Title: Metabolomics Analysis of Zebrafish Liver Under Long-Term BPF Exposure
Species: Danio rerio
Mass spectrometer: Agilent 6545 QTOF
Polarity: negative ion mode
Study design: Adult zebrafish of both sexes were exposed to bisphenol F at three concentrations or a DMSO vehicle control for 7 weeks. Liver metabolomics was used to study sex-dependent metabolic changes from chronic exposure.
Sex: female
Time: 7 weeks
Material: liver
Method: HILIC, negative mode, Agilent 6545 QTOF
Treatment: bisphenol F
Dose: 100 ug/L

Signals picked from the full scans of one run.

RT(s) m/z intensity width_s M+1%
81 214.0 6.4e2 10 -
81 173.0 5.8e2 9 -
81 105.9 5.1e2 15 -
81 140.1 5.0e2 8 -
82 705.3 7.9e2 10 -
83 84.0 1.5e3 17 -
84 173.0 2.0e3 13 -
84 194.9 1.4e3 29 -
85 208.9 4.8e2 16 -
85 154.9 4.1e2 11 -
86 337.9 3.1e3 193 -
86 339.9 1.4e3 163 -
94 91.0 7.1e3 10 6
94 242.0 1.3e3 15 -
94 75.0 4.2e2 13 -
95 134.0 7.1e2 13 -
95 157.1 5.8e2 19 -
100 136.0 6.3e2 15 -
101 101.0 1.1e3 6 -
101 762.5 7.5e2 12 53
101 850.6 6.3e2 12 47
101 893.6 5.3e2 11 -
101 115.1 5.3e2 6 -
101 895.6 4.7e2 9 -
102 866.5 5.7e3 11 43
102 325.2 1.3e3 25 25
102 213.1 6.1e2 12 -
102 840.5 5.2e2 12 61
102 150.0 4.8e2 29 -
102 890.5 4.6e2 13 57
102 256.1 4.5e2 19 -
103 166.1 8.0e3 12 -
103 790.5 8.1e2 11 46
104 531.3 4.3e3 9 27
104 820.6 2.7e3 11 40
104 293.2 7.9e2 24 -
104 894.6 7.6e2 12 -
104 258.9 7.2e2 11 -
104 818.5 6.8e2 12 63
104 168.0 4.3e2 10 -
